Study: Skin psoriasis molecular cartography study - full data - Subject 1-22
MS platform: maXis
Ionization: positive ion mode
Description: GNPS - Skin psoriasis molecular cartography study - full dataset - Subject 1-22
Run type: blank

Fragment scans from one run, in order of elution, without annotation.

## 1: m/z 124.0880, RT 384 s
Product m/z|I(rel)
124.0888|1.000
124.0381|0.622

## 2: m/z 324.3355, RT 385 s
Product m/z|I(rel)
305.0918|0.435
303.2917|0.753
277.9019|0.376
271.2599|0.870
95.0874|1.000

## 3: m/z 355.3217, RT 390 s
Product m/z|I(rel)
353.2145|0.131
332.3048|0.633
331.8502|0.051
331.2986|1.000
314.2981|0.128
310.0259|0.229
301.2567|0.148
295.1466|0.148
246.2296|0.175
131.0874|0.215
124.0353|0.209
113.0751|0.148
99.1172|0.515

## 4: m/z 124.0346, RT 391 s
Product m/z|I(rel)
124.0374|1.000
113.9603|0.340

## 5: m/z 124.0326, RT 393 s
Product m/z|I(rel)
124.0348|1.000
117.9647|0.313
95.0878|0.231

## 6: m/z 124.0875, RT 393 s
Product m/z|I(rel)
124.0868|1.000
83.0637|0.033

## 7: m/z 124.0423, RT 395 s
Product m/z|I(rel)
124.0868|1.000
124.0341|0.467
123.1168|0.088
123.0896|0.152

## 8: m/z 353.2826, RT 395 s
Product m/z|I(rel)
353.2796|0.562
332.3039|0.381
331.2978|1.000
319.1793|0.262
293.1027|0.288
251.0016|0.413
245.2304|0.244
243.8931|0.394
239.1187|0.262
235.0690|0.375
211.0435|0.337
114.0894|0.400
99.0666|0.288
82.9458|0.387

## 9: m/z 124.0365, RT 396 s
Product m/z|I(rel)
124.0876|1.000
124.0344|0.174
123.0917|0.045

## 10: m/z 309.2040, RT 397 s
Product m/z|I(rel)
309.2003|1.000
285.0637|0.077
271.9254|0.124
267.9841|0.097
207.0993|0.221
204.0598|0.135
143.1082|0.202
137.0050|0.163
125.0231|0.160
117.0868|0.193

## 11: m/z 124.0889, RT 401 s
Product m/z|I(rel)
124.0867|1.000
84.0602|0.073

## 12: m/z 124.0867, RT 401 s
Product m/z|I(rel)
124.0874|1.000
124.0361|0.214
123.0915|0.034
123.0724|0.042

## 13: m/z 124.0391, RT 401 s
Product m/z|I(rel)
124.0382|1.000
107.0713|0.221

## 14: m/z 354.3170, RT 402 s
Product m/z|I(rel)
354.3170|0.914
332.3042|0.184
331.3001|1.000
313.2930|0.267
249.2673|0.163
179.1033|0.144
169.0354|0.160
150.0952|0.218
149.0997|0.153
131.0892|0.181
117.0728|0.166
113.0767|0.187
97.0980|0.230
95.0173|0.264

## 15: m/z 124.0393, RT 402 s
Product m/z|I(rel)
124.0874|1.000
124.0360|0.519
123.1122|0.057
123.0917|0.111

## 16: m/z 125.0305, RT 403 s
Product m/z|I(rel)
125.0834|0.277
125.0324|0.491
124.0864|1.000
124.0376|0.405

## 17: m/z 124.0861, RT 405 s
Product m/z|I(rel)
124.0876|1.000
83.0601|0.037

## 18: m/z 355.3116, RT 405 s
Product m/z|I(rel)
353.2449|0.098
332.3069|0.248
331.3027|1.000
313.2898|0.142
269.0111|0.084
255.1206|0.108
185.1426|0.093
177.1595|0.091
168.0440|0.106
147.0854|0.084
121.0648|0.091
118.0726|0.089
113.0790|0.089
97.1070|0.113

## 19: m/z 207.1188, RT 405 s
Product m/z|I(rel)
166.0937|0.457
165.1119|1.000
150.0703|0.657
145.0768|0.552

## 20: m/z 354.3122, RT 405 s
Product m/z|I(rel)
331.3022|1.000
313.1807|0.133
297.1751|0.112
207.2056|0.112
205.0852|0.108
181.1224|0.121
132.0867|0.125
125.0332|0.131
121.0591|0.112
114.0802|0.110
100.0671|0.142
99.0624|0.135
97.0454|0.140
95.0169|0.148

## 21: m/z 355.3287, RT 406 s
Product m/z|I(rel)
353.2700|0.118
351.3235|0.116
339.2112|0.111
333.2972|0.113
332.3073|0.802
331.3006|1.000
316.0784|0.101
314.2888|0.144
313.2899|0.538
169.1419|0.271
149.0755|0.208
147.0738|0.163
113.0808|0.172
111.1188|0.139

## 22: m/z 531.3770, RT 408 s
Product m/z|I(rel)
529.4022|0.844
529.2130|0.482
491.0467|0.494
436.8337|0.362
413.0172|0.338
389.8905|0.494
385.2336|0.711
303.0126|0.422
274.9240|0.470
270.9389|0.217
211.0927|0.470
197.0770|0.711
147.1003|0.458
146.0602|1.000

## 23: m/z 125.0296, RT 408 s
Product m/z|I(rel)
125.0791|0.259
125.0290|0.388
124.0862|1.000
124.0348|0.264

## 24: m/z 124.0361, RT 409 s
Product m/z|I(rel)
124.3443|0.017
124.0878|1.000
124.0370|0.184
123.0919|0.081

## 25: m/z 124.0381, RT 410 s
Product m/z|I(rel)
124.1162|0.014
124.0859|1.000
124.0373|0.241
123.0894|0.078

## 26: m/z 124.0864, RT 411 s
Product m/z|I(rel)
124.3375|0.028
124.1926|0.019
124.0863|1.000
124.0347|0.280
123.0917|0.141

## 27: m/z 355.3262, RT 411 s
Product m/z|I(rel)
350.3236|0.073
349.3290|0.047
332.3038|0.334
331.3029|1.000
314.2887|0.052
313.2958|0.048
311.1079|0.058
310.9278|0.046
211.0426|0.077
161.0603|0.054
147.0811|0.094
136.0913|0.052
117.0767|0.049
99.0623|0.093

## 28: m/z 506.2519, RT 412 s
Product m/z|I(rel)
489.2309|0.932
383.1443|0.257
369.1635|0.171
294.1015|0.088
293.1025|0.128
250.1232|0.161
249.1119|0.518
242.0223|0.092
140.0710|0.082
119.0545|0.289
106.0739|0.083
105.0682|1.000
99.0429|0.083
80.9474|0.083

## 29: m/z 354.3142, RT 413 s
Product m/z|I(rel)
354.3128|0.719
336.1911|0.055
333.3235|0.059
332.3097|0.130
331.3007|1.000
329.2873|0.056
313.2923|0.188
311.3334|0.053
209.1206|0.075
165.0901|0.112
113.0787|0.080
111.0591|0.068
95.0138|0.077
79.0210|0.095

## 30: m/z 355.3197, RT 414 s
Product m/z|I(rel)
355.3214|0.164
353.2828|0.068
333.3044|0.066
332.3075|0.150
331.3035|1.000
322.2423|0.049
313.2887|0.199
251.2689|0.046
204.1545|0.054
149.0701|0.048
131.0844|0.074
118.0694|0.048
99.0629|0.066
95.0169|0.089
